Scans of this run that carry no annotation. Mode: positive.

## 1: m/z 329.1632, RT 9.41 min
88.077 54
101.018 78
128.106 63
162.078 72
169.052 63
180.043 100
226.889 61
229.107 59
249.143 54
283.153 80
284.168 70
302.693 74
305.898 57
326.362 54

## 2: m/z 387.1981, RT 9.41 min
98.982 9
123.118 6
125.071 6
125.989 7
127.950 6
168.964 11
341.200 12
342.193 7
381.769 5
385.183 6
385.249 36
385.286 31
385.341 7
387.196 100

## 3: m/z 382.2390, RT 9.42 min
87.045 100
109.064 56
165.160 54
166.043 47
171.063 46
174.957 47
175.903 44
335.284 64
338.018 63
338.346 54
339.333 46
363.318 58
372.755 54
380.349 56

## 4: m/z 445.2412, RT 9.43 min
278.012 9
341.198 14
342.708 13
359.027 15
385.239 6
399.239 23
410.126 8
426.298 6
429.083 10
443.264 9
443.297 12
443.339 81
443.497 7
445.240 100

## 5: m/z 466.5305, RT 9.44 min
154.035 3
161.086 5
180.120 3
213.930 2
224.978 2
267.146 3
291.811 3
299.134 4
348.232 3
418.818 3
421.341 3
431.007 5
449.203 3
466.536 100

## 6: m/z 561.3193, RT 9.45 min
117.095 6
142.988 18
282.279 23
299.306 6
309.918 8
310.308 26
327.338 11
457.274 7
458.288 6
492.786 6
523.419 6
559.377 65
559.517 16
561.323 100

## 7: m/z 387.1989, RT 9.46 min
261.247 5
271.100 5
283.147 4
295.290 4
299.066 5
325.330 5
334.816 4
338.348 6
341.165 4
343.188 4
352.998 5
385.256 22
385.294 44
387.197 100

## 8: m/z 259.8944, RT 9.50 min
111.116 49
149.130 49
170.055 56
190.872 41
192.870 36
208.885 100
226.888 56
231.900 34
233.082 39
237.880 59
238.009 38
241.884 36
258.272 51
259.894 74

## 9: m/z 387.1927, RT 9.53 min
135.107 6
167.051 5
169.119 7
173.102 9
190.968 8
226.898 7
245.940 7
283.159 10
284.031 6
341.207 19
369.179 7
385.262 46
385.295 47
387.198 100

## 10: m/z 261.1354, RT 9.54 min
98.995 47
177.116 60
198.868 47
200.860 77
208.899 46
211.105 49
218.874 58
226.894 63
231.897 58
233.893 77
236.877 60
238.911 88
254.904 68
259.113 100

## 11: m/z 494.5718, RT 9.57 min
87.045 3
98.984 7
199.101 3
253.292 5
277.020 5
322.955 3
381.799 3
410.843 4
411.094 5
416.252 4
424.886 3
432.326 5
475.243 3
494.567 100

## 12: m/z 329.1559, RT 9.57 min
90.976 8
97.103 8
109.029 9
149.135 8
195.190 8
208.936 9
211.103 9
240.278 14
249.981 10
283.149 11
287.918 8
299.923 8
327.208 12
329.155 100

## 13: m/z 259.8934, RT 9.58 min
90.971 27
91.062 29
126.052 63
130.086 51
138.053 58
174.873 58
200.868 63
213.891 39
225.897 44
233.020 32
236.823 54
236.875 42
259.894 100

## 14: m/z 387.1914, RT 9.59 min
127.978 26
133.969 23
200.976 26
232.913 21
283.125 16
325.175 30
327.079 20
341.176 28
348.162 18
381.259 24
385.188 39
385.258 100
385.288 61

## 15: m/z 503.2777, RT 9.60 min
115.959 7
155.001 7
174.009 7
229.002 6
305.176 12
336.252 7
337.124 7
337.148 6
412.000 9
456.005 7
457.269 16
500.380 6
501.380 25
503.281 100

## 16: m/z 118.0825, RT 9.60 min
76.934 11
104.939 5
113.962 5
118.086 100

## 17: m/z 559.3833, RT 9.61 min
87.046 18
163.096 8
170.985 8
177.119 10
227.101 10
247.170 8
261.170 8
395.190 8
515.283 8
515.320 16
557.275 8
557.401 11
557.450 11
559.383 100

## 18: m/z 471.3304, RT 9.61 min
147.123 7
171.147 9
249.102 7
255.129 9
259.045 8
262.828 7
266.874 8
314.929 6
371.166 6
465.901 7
468.538 8
468.888 8
469.208 7
471.328 100

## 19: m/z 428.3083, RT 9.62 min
90.980 19
95.086 17
131.908 16
132.984 30
267.280 21
311.297 100
312.295 32
338.342 18
341.999 22
369.383 17
411.202 31
415.261 20
425.283 17
428.312 79

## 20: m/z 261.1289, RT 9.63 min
121.061 7
162.094 6
184.952 6
193.892 6
198.983 7
200.874 5
206.864 6
232.899 9
236.873 16
246.054 6
247.890 9
250.901 8
259.289 5
261.127 100

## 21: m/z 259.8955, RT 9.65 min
90.978 57
138.101 49
158.952 65
176.983 67
190.869 82
192.187 65
207.890 49
209.024 47
217.042 63
226.896 71
236.880 47
240.237 49
249.910 53
259.895 100

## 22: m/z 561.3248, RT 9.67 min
97.068 8
174.907 6
201.112 7
228.108 6
282.279 25
310.314 28
457.277 8
515.331 12
516.324 10
558.439 7
559.309 7
559.381 67
559.522 31
561.324 100

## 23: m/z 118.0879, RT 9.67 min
100.114 6
109.961 7
118.086 100

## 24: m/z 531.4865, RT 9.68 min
99.044 8
181.073 7
208.890 5
211.092 8
226.954 5
271.117 5
342.260 5
347.134 7
363.134 5
367.198 7
449.338 5
529.359 8
529.403 7
531.490 100

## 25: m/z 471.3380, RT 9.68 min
105.069 6
114.957 7
183.057 7
261.905 5
269.023 5
284.812 6
306.968 5
404.793 7
425.238 6
427.249 5
433.852 7
461.257 5
468.532 9
471.331 100

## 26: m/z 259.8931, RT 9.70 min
90.976 100
100.939 37
133.981 81
189.127 32
191.031 51
199.946 39
203.879 35
230.249 42
231.914 33
236.876 84
237.931 33
240.271 35
249.148 60
258.279 68

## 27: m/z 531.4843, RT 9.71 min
192.898 8
221.916 5
226.890 6
290.911 6
345.156 4
362.834 6
379.029 6
471.075 4
482.752 4
488.023 5
488.901 5
505.301 5
528.384 7
531.489 100

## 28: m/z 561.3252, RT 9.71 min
101.872 7
125.020 7
224.962 6
226.871 7
230.986 5
282.279 7
309.335 6
357.226 7
457.290 9
515.322 12
558.391 9
559.378 92
559.517 27
561.322 100

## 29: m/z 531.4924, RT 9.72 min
87.042 5
133.961 5
190.900 8
198.972 6
220.903 5
281.133 5
336.021 5
388.925 6
501.048 6
529.204 7
529.339 11
529.363 14
529.398 13
531.488 100

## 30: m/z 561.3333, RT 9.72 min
130.158 7
216.090 9
222.037 7
247.956 7
282.274 18
310.310 22
327.331 11
397.118 7
399.236 7
403.189 7
515.316 8
558.486 9
559.384 100
559.520 41

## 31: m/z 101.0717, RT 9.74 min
90.948 32
101.070 100

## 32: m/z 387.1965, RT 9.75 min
107.964 6
177.089 7
220.951 9
222.980 10
255.152 9
326.960 7
341.201 13
342.186 6
345.213 6
367.095 9
385.221 10
385.254 43
385.283 29
387.195 100

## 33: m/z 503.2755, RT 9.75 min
87.045 60
153.002 51
185.156 57
207.035 58
225.121 77
263.240 53
341.012 55
427.232 85
457.270 58
486.348 87
490.940 64
500.355 64
501.316 100
501.367 98

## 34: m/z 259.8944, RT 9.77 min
90.976 41
127.016 53
149.136 37
188.878 39
195.069 37
209.898 42
226.906 45
231.902 37
233.917 59
236.876 36
241.881 48
249.910 58
254.889 61
259.897 100

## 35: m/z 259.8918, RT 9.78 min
80.949 35
90.976 100
97.094 41
107.058 43
186.048 57
199.872 38
218.865 53
226.150 36
231.904 54
233.087 43
233.899 41
241.085 38
258.278 42
259.894 78

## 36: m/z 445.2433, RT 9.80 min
80.953 6
208.907 8
226.953 4
275.017 8
308.925 4
345.238 5
348.245 4
381.979 8
399.238 21
405.182 5
441.403 6
443.136 5
443.332 39
445.243 100

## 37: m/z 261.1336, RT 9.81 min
149.010 58
190.876 81
192.884 46
201.075 83
208.882 100
210.879 52
216.904 65
217.037 40
226.148 81
235.885 63
237.883 44
245.153 48
254.950 67
259.117 48

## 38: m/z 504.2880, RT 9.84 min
80.951 17
101.096 16
103.126 15
161.125 15
172.928 19
305.263 16
340.156 25
392.952 18
428.364 19
457.295 42
501.341 17
501.387 52
502.360 35
504.292 100

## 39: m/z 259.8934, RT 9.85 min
90.976 62
133.078 34
141.957 34
148.085 45
188.081 39
188.873 35
214.181 49
215.908 30
219.047 36
224.950 32
228.897 32
229.885 35
241.268 45
259.893 100

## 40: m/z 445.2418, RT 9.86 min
107.966 6
115.074 5
149.133 9
223.136 5
315.009 5
353.224 6
399.238 10
399.856 5
400.228 6
408.857 5
443.237 6
443.299 21
443.336 39
445.239 100

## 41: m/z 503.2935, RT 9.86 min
107.965 27
142.933 30
328.264 28
339.021 28
376.194 28
395.757 49
411.274 34
430.383 37
440.036 30
457.274 100
458.277 33
501.126 30
501.368 73
501.474 31

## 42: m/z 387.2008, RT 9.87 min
80.948 8
119.969 5
120.105 5
152.949 5
206.011 4
283.150 5
296.183 5
299.057 4
333.176 7
341.143 4
341.199 15
385.256 15
385.289 26
387.199 100

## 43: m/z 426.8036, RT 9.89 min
90.975 99
188.977 30
224.119 29
259.899 32
311.295 54
324.331 31
336.323 28
341.253 31
359.133 33
379.310 49
383.009 33
393.966 32
424.352 28
425.285 100

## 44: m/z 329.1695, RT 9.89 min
106.088 54
124.095 82
191.060 80
213.086 58
230.888 54
230.943 54
254.854 68
279.005 62
283.151 100
284.182 66
298.219 80
304.695 78
327.200 84
327.384 72

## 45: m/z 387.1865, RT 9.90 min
80.948 27
87.044 23
168.061 23
200.059 25
219.042 22
220.900 21
252.922 23
282.277 30
329.216 21
333.169 37
366.312 33
385.223 56
385.261 100
385.292 53

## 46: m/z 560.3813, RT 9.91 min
255.232 13
281.723 17
320.223 14
325.985 13
336.209 14
428.250 13
454.976 12
457.281 18
486.458 16
515.315 22
550.375 16
557.371 20
558.421 15
560.384 100

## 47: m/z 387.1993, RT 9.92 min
133.083 10
184.886 4
208.213 4
218.918 4
237.871 5
257.213 4
300.920 5
317.856 4
341.195 5
346.760 5
385.193 5
385.256 26
385.296 17
387.198 100

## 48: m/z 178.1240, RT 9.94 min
87.979 6
119.057 15
131.974 7
135.930 5
162.105 8
173.038 11
176.030 6
178.124 100

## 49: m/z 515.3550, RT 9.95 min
83.050 4
90.978 4
115.957 4
156.986 4
256.268 5
447.854 4
469.321 6
493.191 4
495.382 4
512.510 6
513.342 7
513.371 7
513.425 5
515.353 100

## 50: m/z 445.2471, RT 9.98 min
87.050 6
150.931 4
225.045 6
242.847 5
256.265 4
277.076 4
332.905 4
379.272 5
387.032 5
399.236 8
400.245 7
443.208 5
443.331 27
445.241 100

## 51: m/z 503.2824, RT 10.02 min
89.065 6
96.921 6
102.127 12
184.891 6
201.955 8
204.922 6
222.953 7
241.101 7
300.150 8
412.268 7
457.285 20
501.319 14
501.367 32
503.283 100

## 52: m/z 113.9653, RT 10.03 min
89.963 10
90.947 100
100.943 44
108.957 53
113.965 96

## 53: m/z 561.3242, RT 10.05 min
120.098 5
131.978 5
136.082 5
188.967 5
226.953 7
265.856 5
304.111 5
457.272 5
516.320 5
518.404 5
558.452 8
559.385 83
559.522 28
561.326 100

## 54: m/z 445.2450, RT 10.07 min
103.077 5
145.125 6
180.952 5
199.076 6
253.059 5
258.829 5
399.239 25
400.236 6
402.005 7
441.124 5
443.257 10
443.300 23
443.331 44
445.242 100

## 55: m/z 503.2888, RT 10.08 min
87.058 22
310.955 29
336.848 23
353.235 19
420.812 21
433.045 19
433.170 21
437.200 53
457.272 80
458.281 31
462.969 27
486.994 30
501.342 100
501.386 38

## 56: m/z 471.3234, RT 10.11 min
115.956 61
218.908 52
230.244 63
254.298 54
329.178 65
401.950 48
405.355 78
415.002 52
430.096 50
444.251 80
453.308 48
468.549 100
469.217 59
469.308 61

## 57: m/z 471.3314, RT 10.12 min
80.947 9
147.116 5
152.976 5
163.995 5
227.119 5
304.046 5
317.840 5
403.001 5
430.977 7
433.008 5
468.537 11
469.245 10
469.329 5
471.328 100

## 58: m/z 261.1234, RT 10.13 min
149.060 56
161.121 62
164.069 54
169.121 38
213.105 38
217.078 50
220.938 46
229.124 36
259.287 100

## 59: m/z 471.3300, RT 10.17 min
133.088 6
202.974 6
269.133 5
290.093 6
295.090 5
300.908 5
320.117 6
394.996 6
401.252 6
424.796 7
429.281 6
468.315 6
468.540 6
471.331 100

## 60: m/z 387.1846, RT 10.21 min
174.057 13
184.886 13
216.864 15
297.039 13
301.833 15
304.970 13
305.063 13
322.170 16
324.324 34
325.324 13
341.982 21
353.185 14
385.257 80
385.297 100

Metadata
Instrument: maXis
Study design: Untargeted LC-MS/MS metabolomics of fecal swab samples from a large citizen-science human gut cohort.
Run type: blank
Dataset: AmericanGut3K dataset
Keywords: Fecal
Repository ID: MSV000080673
